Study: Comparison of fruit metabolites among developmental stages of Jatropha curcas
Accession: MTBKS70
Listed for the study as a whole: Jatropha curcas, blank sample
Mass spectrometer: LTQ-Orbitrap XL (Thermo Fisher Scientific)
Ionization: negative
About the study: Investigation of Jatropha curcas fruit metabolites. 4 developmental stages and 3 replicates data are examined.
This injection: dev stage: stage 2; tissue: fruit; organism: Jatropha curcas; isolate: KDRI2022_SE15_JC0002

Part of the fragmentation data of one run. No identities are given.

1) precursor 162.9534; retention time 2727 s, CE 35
122.086,"5"
125.085,"91"
127.049,"100"
136.143,"5"
144.069,"3"

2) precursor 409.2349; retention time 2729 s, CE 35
150.987,"2"
152.976,"100"
171.018,"5"
391.403,"2"

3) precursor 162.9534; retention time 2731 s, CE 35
119.003,"5"
125.033,"100"
126.987,"71"
132.967,"3"

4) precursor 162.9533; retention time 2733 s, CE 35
118.965,"4"
125.080,"78"
127.041,"100"

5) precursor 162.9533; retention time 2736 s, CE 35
89.189,"3"
119.203,"3"
125.062,"100"
127.066,"95"
133.212,"4"
145.243,"3"

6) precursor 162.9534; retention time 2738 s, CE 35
119.029,"11"
125.031,"83"
127.073,"100"

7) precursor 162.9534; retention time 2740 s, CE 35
119.031,"2"
125.035,"74"
127.063,"100"
131.055,"4"

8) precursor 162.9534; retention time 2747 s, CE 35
113.022,"3"
124.988,"100"
126.995,"100"
143.090,"8"

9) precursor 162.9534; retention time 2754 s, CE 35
65.077,"2"
116.964,"5"
120.937,"3"
125.068,"86"
126.945,"100"

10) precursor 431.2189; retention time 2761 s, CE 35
152.984,"100"
171.031,"8"

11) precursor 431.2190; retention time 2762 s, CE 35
152.989,"100"
171.066,"9"

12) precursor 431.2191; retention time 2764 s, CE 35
152.971,"100"
171.024,"8"

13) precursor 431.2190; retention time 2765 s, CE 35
152.995,"100"
171.035,"8"

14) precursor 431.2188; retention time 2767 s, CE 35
152.955,"100"
170.995,"8"

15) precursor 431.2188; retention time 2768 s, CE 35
152.979,"100"
154.071,"16"
170.976,"8"

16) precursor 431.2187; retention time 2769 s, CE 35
152.961,"100"
170.969,"7"

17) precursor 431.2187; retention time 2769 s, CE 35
152.963,"100"
154.002,"18"
171.097,"8"

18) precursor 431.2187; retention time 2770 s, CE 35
152.980,"100"
171.055,"9"

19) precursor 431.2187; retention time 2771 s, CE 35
152.992,"100"
154.031,"17"
171.026,"8"

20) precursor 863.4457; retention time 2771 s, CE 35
431.282,"100"
511.149,"7"

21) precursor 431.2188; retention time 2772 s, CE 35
152.970,"100"
171.083,"8"

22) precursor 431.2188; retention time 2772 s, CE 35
153.007,"100"
154.035,"17"
170.974,"8"
171.940,"2"

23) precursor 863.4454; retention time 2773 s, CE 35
431.162,"100"
511.182,"7"

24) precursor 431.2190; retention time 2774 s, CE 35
152.999,"100"
171.040,"7"

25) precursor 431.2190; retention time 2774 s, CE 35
153.015,"100"
154.078,"9"
170.976,"8"

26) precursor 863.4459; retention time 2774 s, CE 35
431.190,"100"
511.234,"8"

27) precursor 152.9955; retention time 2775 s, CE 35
78.925,"100"
97.038,"45"

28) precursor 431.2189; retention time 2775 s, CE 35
152.989,"100"
171.006,"8"

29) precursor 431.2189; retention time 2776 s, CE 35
152.965,"100"
153.995,"19"
170.996,"7"

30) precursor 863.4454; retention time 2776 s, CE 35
431.087,"100"
511.177,"7"

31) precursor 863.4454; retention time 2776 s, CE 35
431.177,"100"
432.216,"85"
511.144,"3"
512.201,"8"

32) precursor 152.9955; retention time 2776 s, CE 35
79.002,"100"
97.028,"53"

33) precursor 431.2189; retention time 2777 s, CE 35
152.984,"100"
170.934,"8"

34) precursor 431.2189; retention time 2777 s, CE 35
152.994,"100"
154.072,"16"
171.001,"6"

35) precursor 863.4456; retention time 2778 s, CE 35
431.237,"100"
511.069,"8"

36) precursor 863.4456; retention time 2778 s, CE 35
431.147,"100"
432.198,"84"
511.099,"8"
512.242,"4"

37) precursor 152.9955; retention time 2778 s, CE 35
78.912,"100"
97.034,"56"

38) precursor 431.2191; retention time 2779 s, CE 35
152.993,"100"
171.062,"8"

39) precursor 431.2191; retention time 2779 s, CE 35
152.956,"100"
153.992,"18"
171.033,"9"

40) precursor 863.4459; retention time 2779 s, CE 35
431.130,"100"
511.064,"7"

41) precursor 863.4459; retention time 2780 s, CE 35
431.163,"100"
432.143,"77"
511.063,"8"
512.123,"5"

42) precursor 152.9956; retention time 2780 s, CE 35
78.942,"100"
96.997,"43"

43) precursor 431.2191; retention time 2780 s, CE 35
152.952,"100"
171.044,"9"

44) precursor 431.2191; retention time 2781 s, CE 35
152.958,"100"
153.978,"19"
171.005,"8"

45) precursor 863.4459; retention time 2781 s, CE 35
431.131,"100"
511.088,"7"

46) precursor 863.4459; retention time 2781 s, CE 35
431.176,"100"
432.143,"91"
511.175,"8"
512.152,"9"

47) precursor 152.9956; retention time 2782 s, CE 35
78.988,"100"
96.927,"44"

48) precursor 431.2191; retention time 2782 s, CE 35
152.981,"100"
170.983,"9"

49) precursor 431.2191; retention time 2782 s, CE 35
152.975,"100"
153.962,"20"
170.971,"8"

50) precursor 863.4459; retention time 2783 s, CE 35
431.131,"100"
511.153,"6"

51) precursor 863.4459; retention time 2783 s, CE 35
431.170,"100"
432.160,"86"
511.172,"5"
512.160,"4"

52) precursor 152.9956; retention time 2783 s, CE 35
78.942,"100"
96.980,"52"

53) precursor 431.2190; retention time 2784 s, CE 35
152.994,"100"
171.073,"9"

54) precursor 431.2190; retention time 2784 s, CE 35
153.009,"100"
154.037,"16"
171.010,"8"

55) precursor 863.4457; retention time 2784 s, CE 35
431.122,"100"
511.099,"6"

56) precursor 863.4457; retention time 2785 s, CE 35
431.230,"100"
432.196,"88"
511.181,"6"
512.205,"6"

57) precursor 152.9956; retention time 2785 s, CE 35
78.914,"100"
96.944,"46"

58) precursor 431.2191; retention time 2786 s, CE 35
152.981,"100"
171.077,"9"

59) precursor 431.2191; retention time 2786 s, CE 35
152.976,"100"
170.975,"9"

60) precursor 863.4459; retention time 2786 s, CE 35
431.139,"100"
511.167,"8"

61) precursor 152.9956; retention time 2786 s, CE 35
78.931,"100"
96.972,"48"

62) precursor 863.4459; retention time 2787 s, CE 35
431.141,"100"
432.228,"93"
511.187,"8"
512.182,"6"

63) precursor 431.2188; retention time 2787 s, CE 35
152.978,"100"
171.047,"7"

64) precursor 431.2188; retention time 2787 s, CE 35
152.988,"100"
153.993,"9"
171.056,"8"

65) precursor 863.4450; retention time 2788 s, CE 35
431.135,"100"
511.116,"6"

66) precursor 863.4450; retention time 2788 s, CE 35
431.148,"100"
432.217,"93"
511.230,"5"
512.181,"5"

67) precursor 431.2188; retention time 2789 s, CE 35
152.988,"100"
171.077,"8"

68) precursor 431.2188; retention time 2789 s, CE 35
152.997,"100"
154.045,"17"
170.987,"9"

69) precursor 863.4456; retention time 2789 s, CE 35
431.164,"100"
511.106,"6"

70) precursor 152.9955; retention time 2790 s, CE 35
78.919,"100"
96.991,"42"

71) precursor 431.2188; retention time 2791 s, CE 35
152.959,"100"
171.036,"7"

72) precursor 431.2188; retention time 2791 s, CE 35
152.994,"100"
153.984,"5"
171.072,"9"

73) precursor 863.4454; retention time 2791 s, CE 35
431.132,"100"
511.166,"8"

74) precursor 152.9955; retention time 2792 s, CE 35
78.917,"100"
96.978,"47"
